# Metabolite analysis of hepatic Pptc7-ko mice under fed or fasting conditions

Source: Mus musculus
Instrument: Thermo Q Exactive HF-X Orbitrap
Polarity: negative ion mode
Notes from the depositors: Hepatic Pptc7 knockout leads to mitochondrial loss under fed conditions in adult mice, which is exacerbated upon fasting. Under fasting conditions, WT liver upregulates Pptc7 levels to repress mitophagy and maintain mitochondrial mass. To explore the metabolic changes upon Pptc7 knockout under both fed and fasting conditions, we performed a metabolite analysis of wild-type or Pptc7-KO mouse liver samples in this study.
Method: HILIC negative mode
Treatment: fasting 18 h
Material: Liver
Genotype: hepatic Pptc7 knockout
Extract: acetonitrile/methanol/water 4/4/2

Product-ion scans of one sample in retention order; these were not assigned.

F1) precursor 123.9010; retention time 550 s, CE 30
124.0394[1%]
124.0065[1%]
123.9273[1%]
123.9011[100%]

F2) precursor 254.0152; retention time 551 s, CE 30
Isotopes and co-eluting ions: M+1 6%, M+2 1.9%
61.9873[100%]

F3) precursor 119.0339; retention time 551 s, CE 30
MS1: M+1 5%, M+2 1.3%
113.2836[27%]
107.8057[26%]
96.8468[28%]
95.7530[25%]
94.0288[75%]
85.8792[31%]
84.4544[29%]
67.1861[28%]
66.2162[29%]
61.9872[100%]
60.7647[27%]

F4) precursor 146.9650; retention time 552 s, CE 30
61.9873[100%]
57.9746[3%]

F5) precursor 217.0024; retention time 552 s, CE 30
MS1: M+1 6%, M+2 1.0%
217.0025[38%]
174.9917[44%]
173.0124[5%]
59.0127[100%]

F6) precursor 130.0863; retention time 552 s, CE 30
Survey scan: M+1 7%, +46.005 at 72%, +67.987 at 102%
130.0864[100%]
88.0392[1%]
61.9872[1%]

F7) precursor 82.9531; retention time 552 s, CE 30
82.9531[100%]
66.9581[4%]

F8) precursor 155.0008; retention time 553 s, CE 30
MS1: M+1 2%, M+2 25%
59.0127[100%]
58.9834[2%]

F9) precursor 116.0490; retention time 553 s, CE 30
89.0135[100%]

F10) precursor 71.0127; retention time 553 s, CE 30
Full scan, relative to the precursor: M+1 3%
71.0127[100%]
68.9971[1%]
53.0021[4%]

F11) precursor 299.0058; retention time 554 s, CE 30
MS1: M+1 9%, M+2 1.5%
217.0026[100%]
174.9917[14%]
59.0127[21%]

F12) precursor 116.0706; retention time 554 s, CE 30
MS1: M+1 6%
116.1543[1%]
116.1494[1%]
116.0707[100%]
116.0244[2%]
115.9898[2%]

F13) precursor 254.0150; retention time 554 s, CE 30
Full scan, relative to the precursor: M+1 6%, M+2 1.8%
61.9872[100%]

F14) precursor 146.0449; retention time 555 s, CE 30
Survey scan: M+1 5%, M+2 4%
108.9940[25%]
103.9557[100%]
69.9826[19%]
62.9844[35%]
61.9873[91%]
59.0127[52%]
57.9746[83%]
51.0400[20%]

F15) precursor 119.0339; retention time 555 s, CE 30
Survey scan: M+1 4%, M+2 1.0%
111.1149[49%]
94.0286[99%]
79.9563[81%]
78.0122[45%]
73.0900[44%]
61.9873[100%]
58.9015[43%]

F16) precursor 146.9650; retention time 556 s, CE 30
146.9649[2%]
61.9872[100%]
57.9745[2%]

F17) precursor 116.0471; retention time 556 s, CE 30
89.0134[100%]

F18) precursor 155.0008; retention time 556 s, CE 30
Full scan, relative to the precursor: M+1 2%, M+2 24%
59.0127[100%]
58.9834[2%]

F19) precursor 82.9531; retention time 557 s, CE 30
82.9530[100%]
66.9581[4%]

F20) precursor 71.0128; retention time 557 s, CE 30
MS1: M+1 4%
71.0127[100%]
68.9971[1%]
53.0022[4%]

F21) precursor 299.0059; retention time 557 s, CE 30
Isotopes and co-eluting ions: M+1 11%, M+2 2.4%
217.0026[100%]
174.9918[14%]
59.0127[21%]

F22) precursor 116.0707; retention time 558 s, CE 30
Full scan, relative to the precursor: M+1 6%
116.0707[100%]
89.0134[2%]

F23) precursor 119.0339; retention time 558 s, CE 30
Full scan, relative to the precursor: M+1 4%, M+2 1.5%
108.9626[31%]
96.8541[29%]
94.0288[100%]
86.0858[31%]
79.9564[40%]
61.9872[74%]
61.9705[33%]

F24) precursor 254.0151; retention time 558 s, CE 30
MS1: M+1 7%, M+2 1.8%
61.9872[100%]

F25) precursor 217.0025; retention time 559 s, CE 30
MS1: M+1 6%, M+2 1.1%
217.0026[39%]
174.9917[42%]
173.0125[5%]
59.0127[100%]

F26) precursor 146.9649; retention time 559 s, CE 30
146.9648[2%]
61.9873[100%]
57.9744[2%]

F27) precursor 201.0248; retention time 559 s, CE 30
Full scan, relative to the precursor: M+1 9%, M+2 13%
201.0250[31%]
157.0349[14%]
59.0128[100%]

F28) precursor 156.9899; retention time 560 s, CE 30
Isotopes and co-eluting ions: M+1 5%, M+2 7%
112.9215[4%]
59.0128[100%]

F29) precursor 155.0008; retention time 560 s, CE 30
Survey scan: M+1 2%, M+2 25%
59.0127[100%]

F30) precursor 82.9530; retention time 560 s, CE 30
82.9530[100%]
66.9581[4%]
